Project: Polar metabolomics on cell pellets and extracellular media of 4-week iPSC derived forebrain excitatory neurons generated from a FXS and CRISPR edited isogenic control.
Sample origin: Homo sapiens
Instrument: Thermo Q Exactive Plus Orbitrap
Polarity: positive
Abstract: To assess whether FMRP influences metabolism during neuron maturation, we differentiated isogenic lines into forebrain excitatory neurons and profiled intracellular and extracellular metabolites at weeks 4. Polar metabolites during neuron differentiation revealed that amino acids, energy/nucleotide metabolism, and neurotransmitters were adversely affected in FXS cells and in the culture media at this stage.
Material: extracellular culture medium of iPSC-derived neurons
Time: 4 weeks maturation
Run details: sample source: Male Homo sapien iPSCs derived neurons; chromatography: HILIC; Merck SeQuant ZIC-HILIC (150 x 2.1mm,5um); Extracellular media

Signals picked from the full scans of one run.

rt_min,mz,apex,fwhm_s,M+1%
12.00,303.921,3.6e4,19,-
12.03,131.086,2.4e5,249,-
12.03,137.065,2.1e5,7,-
12.03,165.071,5.5e4,301,-
12.03,173.165,4.3e4,20,-
12.03,200.165,4.2e4,39,-
12.03,302.966,3.5e4,13,-
12.03,375.937,3.4e4,9,-
12.05,139.018,7.0e5,67,-
12.05,180.904,1.3e5,80,-
12.05,222.921,1.0e5,45,-
12.05,106.053,7.2e4,20,-
12.05,202.886,5.4e4,22,-
12.05,170.081,4.0e4,25,-
12.05,193.123,4.0e4,22,-
12.05,170.093,3.8e4,13,-
12.05,142.142,3.7e4,16,-
12.07,144.928,3.1e5,83,-
12.07,137.075,3.0e5,17,-
12.07,74.095,6.7e4,19,-
12.07,162.929,5.6e4,46,-
12.07,197.129,5.5e4,77,-
12.07,191.180,5.0e4,80,-
12.07,311.269,4.9e4,62,-
12.07,284.206,4.7e4,22,-
12.07,185.165,3.9e4,19,-
12.07,358.233,3.7e4,20,-
12.10,137.078,1.4e5,19,-
12.10,93.057,5.9e4,17,-
12.10,181.097,5.5e4,96,-
12.10,180.138,4.9e4,45,-
12.10,123.117,4.6e4,19,-
12.10,241.180,4.3e4,35,-
12.10,135.081,4.3e4,22,-
12.10,209.154,3.6e4,10,-
12.10,182.081,2.8e4,10,-
12.12,144.982,6.3e5,48,-
12.12,186.961,6.6e4,392,-
12.12,215.158,5.9e4,68,-
12.12,126.103,4.9e4,15,-
12.12,309.227,4.7e4,9,-
12.12,223.154,4.5e4,35,-
12.12,115.070,4.4e4,48,-
12.12,140.021,4.2e4,39,-
12.12,182.118,4.0e4,51,-
12.12,160.901,4.0e4,13,-
12.12,114.105,3.7e4,10,-
12.12,96.958,3.6e4,20,-
12.12,221.017,3.3e4,26,-
12.12,220.170,3.1e4,15,-
12.15,186.944,2.1e5,46,-
12.15,122.007,1.7e5,87,-
12.15,168.946,8.3e4,42,-
12.15,124.044,7.3e4,349,-
12.15,163.033,5.7e4,86,-
12.15,166.123,5.5e4,170,-
12.15,200.128,5.3e4,16,-
12.15,197.009,5.0e4,44,-
12.15,182.024,4.5e4,15,-
12.15,176.092,4.5e4,38,-
12.15,119.061,4.3e4,20,-
12.15,161.999,4.2e4,19,-
12.15,168.113,3.7e4,12,-
12.15,123.081,3.5e4,25,-
12.15,112.089,3.2e4,17,-
12.17,94.066,2.2e5,26,-
12.17,186.912,1.3e5,45,-
12.17,244.903,7.0e4,28,-
12.17,284.961,6.4e4,51,-
12.17,280.984,6.1e4,26,-
12.17,82.014,5.9e4,142,-
12.17,279.101,5.8e4,115,-
12.17,133.076,5.5e4,55,-
12.17,181.031,5.2e4,84,-
12.17,284.889,4.2e4,36,-
12.17,117.091,4.0e4,25,-
12.17,209.190,3.7e4,10,-
12.17,212.033,3.6e4,15,-
12.20,138.068,3.3e5,16,-
12.20,137.066,3.2e5,23,-
12.20,202.922,1.0e5,49,-
12.20,137.063,9.4e4,20,-
12.20,111.044,5.5e4,44,-
12.20,274.910,4.8e4,28,-
12.20,610.184,4.5e4,84,-
12.20,194.154,4.4e4,36,-
12.20,135.117,4.2e4,30,-
12.20,232.181,3.9e4,20,-
12.22,137.067,2.6e5,15,-
12.22,223.955,1.4e5,48,-
12.22,137.088,7.0e4,16,-
12.22,203.956,6.3e4,70,-
12.22,374.903,5.3e4,58,-
12.22,204.923,5.3e4,76,-
12.22,340.883,4.5e4,10,-
12.22,137.124,4.5e4,13,-
12.24,130.086,4.9e5,7,-
12.24,120.973,1.6e5,49,-
12.24,234.918,9.2e4,77,-
12.24,251.160,7.4e4,29,-
12.24,400.244,5.7e4,83,-
12.24,254.175,4.6e4,29,-
12.24,158.922,4.4e4,16,-
12.24,115.076,3.6e4,29,-
12.24,145.986,3.3e4,33,-
12.27,136.950,7.8e4,62,-
12.27,78.956,7.5e4,57,-
12.27,205.068,5.6e4,10,-
12.27,195.974,4.1e4,25,-
12.27,83.050,3.1e4,9,-
12.29,139.123,7.6e5,26,-
12.29,159.100,6.7e4,58,-
12.29,202.918,4.4e4,38,-
12.29,136.112,4.0e4,26,-
12.29,209.165,3.7e4,6,-
12.32,314.269,5.3e4,89,-
12.32,313.176,4.3e4,20,-
12.32,105.070,4.3e4,60,-
12.32,151.035,3.7e4,13,-
12.34,106.053,5.2e4,30,-
12.34,287.121,3.8e4,16,-
12.36,221.150,6.8e4,35,-
12.36,201.160,5.7e4,118,-
12.36,272.186,4.3e4,13,-
12.39,83.061,7.5e5,12,-
12.39,70.066,4.5e5,9,-
12.39,126.128,7.1e4,88,-
12.39,133.101,5.2e4,12,-
12.39,107.086,4.2e4,20,-
12.39,110.097,4.0e4,20,-
12.39,153.091,4.0e4,12,-
12.39,97.065,3.7e4,16,-
12.39,123.117,3.3e4,9,-
12.41,297.041,1.0e5,38,-
12.41,247.043,7.6e4,32,-
12.44,147.107,2.1e5,7,-
12.44,413.213,1.0e5,20,-
12.44,601.286,4.5e4,28,-
12.46,377.162,9.3e4,25,-
12.46,212.106,8.3e4,39,-
12.46,246.181,8.0e4,14,-
12.46,344.059,7.2e4,12,-
12.46,267.059,6.2e4,28,-
12.46,160.116,4.3e4,25,-
12.46,170.093,4.0e4,12,-
12.46,398.265,3.7e4,23,-
12.49,70.066,4.3e5,6,11
12.49,130.081,1.4e5,20,-
12.49,322.077,9.0e4,12,-
12.49,259.190,6.9e4,77,-
12.49,187.144,5.6e4,121,-
12.49,250.101,5.5e4,23,-
12.49,381.079,5.4e4,22,-
12.49,108.045,4.7e4,91,-
12.49,117.091,4.4e4,10,-
12.49,240.143,3.7e4,25,-
12.49,182.118,3.2e4,10,-
12.51,244.098,2.5e5,67,-
12.51,337.170,2.2e5,17,-
12.51,311.036,2.1e5,25,-
12.51,263.146,1.4e5,48,-
12.51,435.146,9.7e4,14,-
12.51,266.143,8.6e4,26,-
12.51,413.164,8.5e4,16,-
12.51,505.257,8.0e4,14,-
12.51,286.238,6.4e4,157,-
12.51,85.065,5.5e4,14,-
12.51,149.096,4.7e4,58,-
12.51,367.031,4.4e4,19,-
12.53,250.051,5.9e5,28,10
12.53,153.133,5.4e5,17,-
12.53,251.135,1.9e5,29,-
12.53,89.098,1.6e5,14,-
12.53,185.069,1.4e5,14,-
12.53,527.252,9.3e4,16,-
12.53,353.147,8.4e4,17,-
12.53,212.084,8.1e4,13,-
12.53,315.200,6.8e4,12,-
12.53,113.060,6.1e4,42,-
12.53,213.094,5.8e4,41,-
12.53,84.079,5.5e4,12,-
12.53,457.128,5.0e4,16,-
12.53,327.009,5.0e4,26,-
12.53,145.935,4.2e4,17,-
12.53,241.180,3.9e4,12,-
12.53,170.081,3.4e4,9,-
12.53,258.243,3.2e4,13,-
12.56,368.221,5.8e5,17,19
12.56,359.164,4.8e5,17,-
12.56,136.107,3.4e5,16,-
12.56,315.188,2.5e5,17,-
12.56,112.076,2.0e5,28,-
12.56,600.284,1.9e5,28,-
12.56,173.129,1.8e5,20,-
12.56,249.067,1.5e5,33,-
12.56,101.108,1.5e5,32,-
12.56,289.053,1.2e5,22,-
12.56,479.123,7.7e4,17,-
12.56,375.138,5.6e4,16,-
12.56,433.204,5.5e4,10,-
